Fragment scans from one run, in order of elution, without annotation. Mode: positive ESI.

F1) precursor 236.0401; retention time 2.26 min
m/e,int
106.068,78
116.051,127
117.071,48
131.087,46
134.060,118
135.091,46
144.043,210
162.055,999
163.062,72
164.074,73
184.011,50
190.050,78
192.029,64
200.001,53
202.018,210
208.065,54
217.988,68
220.027,74

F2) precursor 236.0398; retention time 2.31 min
m/e,int
89.038,46
116.049,95
119.087,44
123.081,49
134.061,121
135.087,40
144.044,260
145.049,48
146.063,63
161.045,42
162.056,999
163.064,62
184.007,44
190.051,65
202.019,113
208.063,46
220.036,44
222.989,45

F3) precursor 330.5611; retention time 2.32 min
m/e,int
130.087,50
162.056,999
163.059,85
174.024,36
192.035,44
200.002,37
202.018,165
208.061,65
210.046,54
218.013,43
220.029,98
224.023,38
238.039,86
246.008,237
264.020,266
268.190,38
282.029,225
283.037,39

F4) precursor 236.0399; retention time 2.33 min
m/e,int
91.055,49
107.050,46
116.051,103
120.081,69
134.061,165
144.046,249
162.056,999
163.058,67
172.011,52
174.027,37
184.005,37
190.046,50
202.019,95
205.999,41
217.988,66
219.971,54
220.032,40
224.024,61

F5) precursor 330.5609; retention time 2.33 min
m/e,int
134.061,36
144.044,42
162.055,999
163.058,96
184.009,35
190.050,55
192.036,52
200.002,52
202.019,155
206.012,40
210.045,46
220.029,112
238.039,79
246.007,218
254.034,58
256.048,50
264.019,276
282.028,234

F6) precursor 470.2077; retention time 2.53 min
m/e,int
84.081,70
114.090,50
120.082,96
129.104,85
136.076,104
159.113,999
160.117,93
165.056,179
182.082,461
187.108,268
237.124,110
265.116,73
278.150,56
283.129,413
284.133,80
288.157,76
467.250,234
468.253,128

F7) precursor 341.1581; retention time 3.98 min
m/e,int
86.098,119
112.074,127
120.083,124
123.083,97
125.047,169
126.056,328
130.067,81
138.056,98
140.072,395
154.086,395
156.105,81
164.071,236
166.050,257
166.086,494
182.082,999
183.084,177
184.096,86
295.163,118

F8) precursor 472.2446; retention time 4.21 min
m/e,int
86.098,82
110.072,66
156.078,134
169.134,150
180.103,999
181.106,145
187.110,297
197.130,159
211.067,72
213.158,62
229.076,95
303.170,170
333.176,108
347.162,229
348.152,65
351.187,86
369.198,76
469.311,78

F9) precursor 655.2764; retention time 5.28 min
m/e,int
123.083,14
124.050,7
197.081,10
209.079,10
239.089,7
251.128,10
307.148,7
323.146,7
341.156,7
345.149,7
355.265,10
356.272,9
373.276,8
582.251,9
596.262,20
597.268,7
653.346,7
655.277,999

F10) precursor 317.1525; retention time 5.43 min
m/e,int
107.086,38
119.087,30
120.083,70
121.088,59
124.077,85
138.091,84
139.008,32
162.023,31
180.103,999
181.104,107
204.033,258
206.050,243
222.045,208
224.060,211
240.055,192
242.071,77
258.069,35
261.148,28

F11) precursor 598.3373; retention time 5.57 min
m/e,int
123.041,21
144.044,14
146.061,76
159.117,13
162.056,999
163.060,102
180.101,33
181.083,11
190.051,428
191.053,58
197.078,13
208.061,573
209.065,54
228.104,12
337.252,28
341.186,14
355.266,60
356.267,22

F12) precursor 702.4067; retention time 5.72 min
m/e,int
123.042,95
137.057,119
177.088,70
181.083,68
195.099,89
197.079,105
223.093,66
239.126,76
251.124,77
253.106,67
255.121,65
285.129,67
287.178,70
309.129,71
333.182,999
334.187,241
474.265,94
587.343,69

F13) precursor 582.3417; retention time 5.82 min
m/e,int
113.060,29
123.042,47
123.082,28
128.051,31
146.061,999
147.064,99
174.056,675
175.059,91
192.066,671
193.071,45
197.073,28
208.061,39
209.078,30
249.109,35
267.120,52
337.254,55
355.264,71
356.269,32

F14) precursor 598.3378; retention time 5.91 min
m/e,int
145.102,24
146.060,126
162.056,999
162.113,43
163.059,110
190.051,513
191.055,57
208.061,769
209.063,112
213.163,21
227.144,22
245.154,33
247.168,21
297.128,24
337.255,25
355.264,609
356.267,163
357.272,24

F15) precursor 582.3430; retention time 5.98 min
m/e,int
123.043,84
137.059,117
139.075,57
146.061,999
147.064,137
162.056,185
163.147,59
174.056,715
175.055,69
190.050,130
192.067,648
193.069,71
208.063,163
209.079,76
237.109,91
251.088,60
281.135,90
355.264,110

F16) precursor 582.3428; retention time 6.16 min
m/e,int
128.049,25
146.061,999
147.064,103
159.118,24
174.056,628
175.058,89
192.066,785
193.070,92
199.150,25
213.164,21
227.145,26
245.154,42
247.169,25
273.184,21
337.253,37
355.264,649
356.267,170
357.271,26

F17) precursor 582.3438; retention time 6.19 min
m/e,int
128.050,36
145.103,25
146.061,999
147.064,117
174.056,590
175.059,91
192.066,771
193.070,95
199.150,27
227.179,28
245.154,46
255.210,23
259.172,21
273.184,28
337.253,29
355.264,663
356.268,170
357.270,22

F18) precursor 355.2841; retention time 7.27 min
m/e,int
95.050,88
109.101,127
121.101,64
123.043,58
123.080,51
123.120,51
124.081,58
135.118,52
164.077,62
165.092,56
209.082,95
217.082,51
251.091,51
267.118,64
279.158,74
295.155,64
353.158,63
355.283,999

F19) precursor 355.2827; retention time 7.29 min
m/e,int
97.066,86
105.070,64
111.081,68
119.085,72
121.101,96
123.039,66
123.080,107
123.119,52
137.058,66
139.076,52
149.133,67
161.136,50
163.076,65
193.085,56
209.079,88
223.097,99
230.142,102
355.282,999

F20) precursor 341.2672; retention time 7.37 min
m/e,int
109.101,112
113.060,47
121.101,35
123.043,75
123.079,48
123.116,45
133.104,38
135.119,36
137.097,46
149.133,57
165.054,50
169.104,36
181.087,50
209.079,118
216.110,36
255.119,36
339.141,38
341.267,999

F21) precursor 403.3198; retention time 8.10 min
m/e,int
85.030,31
97.065,60
101.062,35
109.101,54
119.086,32
123.043,107
123.083,68
137.058,87
137.098,49
139.071,55
140.080,35
155.068,34
181.087,42
183.063,50
197.080,108
237.110,54
255.123,114
403.318,999

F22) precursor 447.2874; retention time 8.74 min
m/e,int
99.046,31
107.086,28
109.099,24
123.080,40
137.059,28
137.096,26
139.077,25
165.089,35
181.086,34
187.039,212
188.043,26
191.069,27
193.086,22
197.077,24
235.132,22
237.110,47
389.223,31
445.365,999

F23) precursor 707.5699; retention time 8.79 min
m/e,int
123.043,39
137.058,40
181.083,22
195.100,21
197.080,25
211.095,19
221.117,18
255.122,26
282.282,81
300.291,205
301.294,41
310.312,19
329.158,39
548.540,20
566.552,999
567.554,449
568.559,79
569.558,18

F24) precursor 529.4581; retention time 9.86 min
m/e,int
123.043,98
123.081,24
137.058,38
181.085,46
193.084,42
195.100,48
197.080,45
209.080,44
211.094,25
223.093,23
237.109,23
255.122,33
267.122,35
271.113,31
323.145,22
527.389,34
527.443,141
529.459,999

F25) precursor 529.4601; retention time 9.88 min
m/e,int
121.063,58
123.043,160
137.057,87
179.067,44
179.104,51
181.084,52
193.084,49
195.100,47
197.078,133
209.080,80
211.095,59
223.095,54
237.110,46
251.126,50
255.122,88
267.120,77
527.443,137
529.459,999

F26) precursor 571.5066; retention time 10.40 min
m/e,int
123.042,119
137.057,68
179.068,36
181.085,67
193.084,45
195.099,71
197.078,42
209.079,60
235.130,45
237.112,59
253.104,50
255.122,54
267.121,38
313.162,43
329.157,64
569.289,35
569.491,99
571.506,999

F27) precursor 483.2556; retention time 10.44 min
m/e,int
123.042,999
179.067,318
181.084,712
183.064,249
193.086,292
195.100,414
197.079,329
209.079,442
223.095,473
235.131,353
237.110,571
249.110,242
251.126,289
253.105,275
255.120,351
295.152,330
351.182,282
481.242,332

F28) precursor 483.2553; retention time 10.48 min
m/e,int
123.042,999
137.057,331
177.091,315
179.106,342
181.084,586
183.063,300
193.085,301
195.099,479
209.081,463
221.115,367
223.095,302
235.131,408
237.110,616
255.121,333
277.142,300
295.154,318
481.240,300
481.273,327

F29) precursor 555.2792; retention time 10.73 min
m/e,int
123.042,999
137.058,648
177.090,281
179.068,318
181.084,787
193.083,320
195.100,437
197.078,462
209.078,393
235.132,366
237.110,483
251.126,361
253.106,273
255.120,318
295.153,320
311.148,324
553.283,274
555.274,274

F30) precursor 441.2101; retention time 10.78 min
m/e,int
121.063,325
123.042,999
165.052,240
177.089,241
179.067,275
179.104,332
181.085,510
183.063,334
193.084,434
197.079,372
209.079,448
221.116,239
235.132,401
237.110,548
251.126,314
253.104,221
255.121,517
267.122,271

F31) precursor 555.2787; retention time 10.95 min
m/e,int
123.042,999
137.057,232
181.085,597
183.065,241
193.085,258
195.100,316
197.079,386
209.077,227
235.130,247
237.112,469
251.126,380
253.104,244
255.120,345
267.123,244
295.151,302
309.167,278
311.149,326
552.637,330

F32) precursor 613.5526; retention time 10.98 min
m/e,int
123.042,145
137.059,103
179.067,65
181.083,148
193.085,90
195.099,96
197.078,101
209.078,85
223.096,69
237.111,131
251.125,64
253.106,96
255.122,99
309.167,62
313.164,75
329.159,144
611.535,86
613.552,999

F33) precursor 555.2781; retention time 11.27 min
m/e,int
123.042,999
137.057,536
165.052,269
181.083,641
195.099,485
197.078,527
209.079,460
223.093,257
235.131,254
237.111,361
239.089,280
251.124,489
253.142,286
255.120,380
267.119,270
293.133,281
552.636,393
553.290,336

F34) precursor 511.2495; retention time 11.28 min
m/e,int
123.042,999
137.058,407
181.084,547
193.082,361
195.099,336
197.080,274
209.079,617
221.116,249
237.111,302
251.128,245
253.106,297
255.122,261
256.264,249
265.106,237
267.121,348
283.266,295
509.266,290
511.245,409

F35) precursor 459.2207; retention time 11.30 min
m/e,int
121.063,192
123.042,999
137.058,766
165.052,235
179.066,287
181.084,665
183.063,395
193.083,180
195.098,297
197.080,619
209.079,272
237.112,228
255.121,993
267.118,211
269.137,330
329.156,286
457.332,193
459.223,190

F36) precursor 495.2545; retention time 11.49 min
m/e,int
123.042,999
137.058,267
165.054,242
177.089,236
181.084,398
193.085,524
195.099,424
197.080,523
209.080,335
221.116,305
237.110,387
251.125,378
267.121,277
293.136,233
493.232,389
493.277,235
493.316,229
495.252,356

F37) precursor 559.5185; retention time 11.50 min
m/e,int
123.042,108
137.058,54
181.084,98
193.084,39
195.100,42
197.079,103
209.078,52
221.116,38
223.096,38
253.142,41
255.119,81
271.115,42
295.153,53
329.159,44
557.297,57
557.441,57
557.487,73
559.517,999

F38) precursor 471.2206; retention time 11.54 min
m/e,int
123.042,999
137.058,381
179.068,196
181.084,432
183.062,185
193.084,506
195.100,310
197.078,383
209.079,733
211.095,188
221.116,175
223.096,312
237.112,398
251.126,269
255.120,232
267.122,303
281.136,171
471.217,188

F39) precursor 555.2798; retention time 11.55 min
m/e,int
123.042,999
137.058,410
179.067,285
181.085,784
193.085,400
195.101,394
197.079,530
209.078,521
221.116,275
223.096,299
235.130,418
237.111,664
251.127,565
255.123,398
293.138,350
295.154,495
329.157,275
552.635,410

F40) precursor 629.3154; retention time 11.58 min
m/e,int
123.043,999
137.058,634
181.083,538
193.083,339
195.100,350
197.080,505
209.079,495
235.132,361
237.112,418
253.108,332
255.122,620
311.150,370
313.165,510
325.164,377
329.157,969
341.159,364
627.514,292
629.315,270

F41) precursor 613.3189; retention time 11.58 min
m/e,int
123.043,999
137.059,473
181.084,799
183.063,343
193.083,490
197.079,483
209.078,332
211.096,375
223.096,455
237.111,629
253.106,408
255.122,665
267.122,400
295.155,406
311.149,365
313.163,451
329.158,609
341.155,334

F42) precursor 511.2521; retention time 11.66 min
m/e,int
123.042,999
137.058,458
181.085,463
193.083,579
195.100,407
197.078,261
207.100,332
209.079,556
221.115,312
223.097,443
237.110,380
251.126,298
256.264,248
265.105,250
267.121,548
283.266,296
325.161,226
509.250,377

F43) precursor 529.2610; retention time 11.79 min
m/e,int
123.043,999
137.058,443
179.070,278
181.086,425
193.083,291
195.100,370
197.080,697
209.079,607
221.116,248
223.096,277
237.110,343
249.111,214
255.122,402
267.121,365
271.115,280
527.281,211
527.393,557
529.261,211

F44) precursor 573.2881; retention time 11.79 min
m/e,int
123.043,999
137.058,539
165.053,233
181.084,555
195.100,530
197.080,638
209.078,317
223.094,283
237.110,370
251.125,224
253.104,222
255.121,444
295.156,235
325.163,257
329.156,624
571.297,280
571.423,257
571.503,559

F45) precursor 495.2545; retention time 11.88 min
m/e,int
123.042,999
137.058,380
165.055,264
179.067,304
181.084,593
193.083,420
195.100,324
197.080,425
209.080,386
223.095,250
235.131,269
237.109,375
251.123,286
265.139,287
267.120,242
493.240,346
493.315,347
495.257,289

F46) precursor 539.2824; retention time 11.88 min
m/e,int
123.042,999
137.060,304
179.108,334
181.085,646
193.084,508
195.099,529
197.079,306
209.081,384
223.094,415
235.132,364
237.110,360
251.126,344
253.102,303
255.120,343
277.143,344
295.151,423
537.262,579
539.279,406

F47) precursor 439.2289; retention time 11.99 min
m/e,int
123.042,999
137.058,317
163.073,242
179.067,294
181.084,471
183.064,214
193.084,490
195.100,356
197.079,230
209.079,412
221.115,276
223.094,267
235.131,262
237.110,418
251.126,293
267.120,267
437.215,363
439.230,378

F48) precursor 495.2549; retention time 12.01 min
m/e,int
123.042,999
137.057,286
179.067,233
179.105,208
181.083,500
193.085,446
195.100,205
197.080,252
209.079,336
211.092,211
223.092,267
235.130,315
237.109,446
251.127,269
307.149,203
493.230,292
493.268,206
495.257,193

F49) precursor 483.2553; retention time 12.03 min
m/e,int
121.063,345
123.042,999
137.058,546
163.073,334
181.085,782
183.063,328
193.083,524
195.101,411
197.079,397
209.078,567
221.116,288
223.095,452
235.131,375
237.111,668
277.142,299
295.152,417
481.247,426
483.253,423

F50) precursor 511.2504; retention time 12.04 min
m/e,int
123.043,999
137.058,247
179.069,238
181.087,507
183.065,243
193.084,400
197.079,274
207.101,228
209.078,566
221.115,241
223.094,349
237.111,427
251.126,308
253.141,214
256.264,420
267.121,360
283.262,228
509.266,406

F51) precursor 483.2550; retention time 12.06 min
m/e,int
121.063,372
123.041,999
137.057,595
163.073,258
177.089,253
179.069,326
181.084,646
193.085,331
195.100,359
197.080,260
209.080,471
221.115,262
223.093,416
235.130,418
237.110,538
251.128,301
295.153,335
481.245,374

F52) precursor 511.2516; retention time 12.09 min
m/e,int
121.064,312
123.042,999
137.057,445
179.068,419
181.084,559
193.083,554
195.100,315
197.078,345
209.079,497
211.094,322
223.094,305
235.131,394
237.110,550
251.125,311
267.120,427
325.165,326
509.265,411
511.252,317

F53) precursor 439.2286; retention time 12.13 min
m/e,int
121.063,311
123.043,999
137.059,269
177.091,308
179.067,357
181.084,359
183.064,297
193.083,253
197.079,246
207.099,285
209.081,543
223.096,277
235.132,251
237.110,494
251.127,361
253.144,260
437.217,390
439.233,385

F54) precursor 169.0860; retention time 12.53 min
m/e,int
71.931,67
72.938,120
84.960,999
90.905,65
90.949,54
91.055,134
105.069,72
109.066,70
113.965,83
123.079,146

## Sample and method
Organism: Mus musculus
Instrument: maXis
Study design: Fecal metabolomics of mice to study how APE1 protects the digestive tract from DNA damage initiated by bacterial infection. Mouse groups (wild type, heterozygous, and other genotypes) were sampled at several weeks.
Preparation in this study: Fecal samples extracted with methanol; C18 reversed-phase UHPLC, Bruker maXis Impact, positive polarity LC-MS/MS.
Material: feces
Extract: methanol
Method: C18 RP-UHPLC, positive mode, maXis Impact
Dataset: SEED Mouse Fecal
Keywords: mouse, fecal, SEED
